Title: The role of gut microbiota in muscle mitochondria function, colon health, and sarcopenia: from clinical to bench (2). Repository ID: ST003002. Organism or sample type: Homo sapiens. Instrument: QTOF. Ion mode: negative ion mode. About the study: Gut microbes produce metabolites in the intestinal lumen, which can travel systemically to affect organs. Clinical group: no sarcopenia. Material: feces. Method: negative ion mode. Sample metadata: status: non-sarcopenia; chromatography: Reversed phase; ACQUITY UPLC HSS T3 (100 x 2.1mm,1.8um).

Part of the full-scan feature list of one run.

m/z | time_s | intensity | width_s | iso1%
289.070 | 199 | 4.5e2 | 3 | -
141.017 | 199 | 4.5e2 | 65 | -
300.192 | 199 | 4.1e2 | 2 | -
137.025 | 199 | 3.9e2 | 6 | -
143.071 | 200 | 1.2e3 | 39 | -
123.045 | 200 | 1.1e3 | 3 | -
542.001 | 200 | 7.9e2 | 2 | -
427.918 | 200 | 5.8e2 | 2 | -
121.067 | 200 | 5.3e2 | 3 | -
297.097 | 200 | 5.0e2 | 2 | -
349.941 | 200 | 4.6e2 | 3 | -
351.937 | 200 | 4.2e2 | 3 | -
243.043 | 200 | 1.1e3 | 3 | -
396.924 | 200 | 5.4e2 | 3 | -
81.035 | 200 | 4.3e2 | 3 | -
405.125 | 200 | 3.8e2 | 2 | -
225.076 | 201 | 1.3e3 | 3 | -
359.113 | 201 | 1.3e3 | 2 | -
115.077 | 201 | 9.1e2 | 3 | -
307.086 | 201 | 6.2e2 | 3 | -
483.977 | 201 | 5.2e2 | 2 | -
122.036 | 201 | 4.3e2 | 3 | -
437.144 | 201 | 4.0e2 | 2 | -
131.071 | 201 | 3.2e2 | 3 | -
166.833 | 201 | 2.8e2 | 3 | -
223.061 | 201 | 1.1e3 | 5 | -
419.134 | 201 | 6.1e2 | 5 | -
258.054 | 201 | 6.0e2 | 2 | -
236.018 | 201 | 4.4e2 | 2 | -
180.067 | 201 | 4.0e2 | 3 | -
79.056 | 201 | 3.3e2 | 2 | -
321.061 | 202 | 9.5e2 | 3 | -
315.876 | 202 | 9.0e2 | 3 | -
106.043 | 202 | 8.3e2 | 3 | -
353.116 | 202 | 7.9e2 | 3 | -
277.072 | 202 | 5.8e2 | 3 | -
357.214 | 202 | 5.6e2 | 3 | -
382.918 | 202 | 5.5e2 | 3 | -
152.036 | 202 | 5.5e2 | 3 | -
109.030 | 202 | 4.9e2 | 3 | -
384.915 | 202 | 4.3e2 | 3 | -
233.043 | 202 | 4.2e2 | 3 | -
335.925 | 202 | 4.0e2 | 2 | -
270.988 | 202 | 4.0e2 | 2 | -
309.028 | 202 | 3.1e2 | 2 | -
345.108 | 202 | 1.0e3 | 2 | -
299.113 | 202 | 9.3e2 | 2 | -
257.129 | 202 | 8.7e2 | 2 | -
380.134 | 202 | 8.0e2 | 3 | -
277.129 | 202 | 3.1e2 | 3 | -
277.155 | 203 | 8.9e2 | 4 | -
418.150 | 203 | 5.1e2 | 3 | -
221.046 | 203 | 8.2e2 | 3 | -
245.048 | 203 | 5.6e2 | 5 | -
203.129 | 203 | 4.3e2 | 5 | -
327.072 | 203 | 4.0e2 | 2 | -
337.124 | 203 | 3.2e2 | 2 | -
335.126 | 204 | 1.1e3 | 3 | -
461.990 | 204 | 6.2e2 | 2 | -
459.995 | 204 | 1.2e3 | 3 | -
458.002 | 204 | 8.2e2 | 2 | -
432.979 | 204 | 5.3e2 | 2 | -
405.118 | 204 | 5.2e2 | 3 | -
91.040 | 204 | 4.0e2 | 2 | -
333.061 | 204 | 3.7e2 | 5 | -
430.982 | 204 | 3.6e2 | 2 | -
595.144 | 204 | 2.9e2 | 7 | -
253.108 | 205 | 5.7e2 | 3 | -
195.069 | 205 | 5.4e2 | 3 | -
243.899 | 205 | 4.3e2 | 5 | -
314.209 | 205 | 3.8e2 | 7 | -
217.851 | 205 | 3.3e2 | 6 | -
239.059 | 205 | 7.1e2 | 4 | -
372.213 | 205 | 6.3e2 | 9 | -
305.112 | 206 | 6.2e2 | 3 | -
409.112 | 206 | 4.9e2 | 3 | -
367.096 | 206 | 4.0e2 | 2 | -
257.139 | 206 | 5.5e2 | 4 | -
331.083 | 206 | 4.6e2 | 3 | -
345.098 | 206 | 4.4e2 | 9 | -
165.912 | 206 | 3.7e2 | 6 | -
329.088 | 206 | 3.6e2 | 2 | -
394.113 | 207 | 5.3e2 | 3 | -
405.124 | 207 | 4.5e2 | 6 | -
263.092 | 207 | 4.1e2 | 3 | -
198.907 | 207 | 2.8e2 | 6 | -
230.140 | 207 | 1.1e3 | 3 | -
287.186 | 208 | 6.6e2 | 2 | -
185.038 | 208 | 5.6e2 | 6 | -
349.129 | 208 | 5.2e2 | 3 | -
224.827 | 208 | 4.8e2 | 39 | -
325.095 | 208 | 3.6e2 | 3 | -
983.990 | 208 | 2.8e2 | 10 | -
225.078 | 208 | 3.3e2 | 3 | -
315.108 | 209 | 9.0e2 | 4 | -
201.834 | 209 | 5.5e2 | 30 | -
217.108 | 209 | 4.4e2 | 4 | -
309.100 | 209 | 4.1e2 | 19 | -
483.112 | 209 | 4.0e2 | 3 | -
361.092 | 210 | 7.6e2 | 3 | -
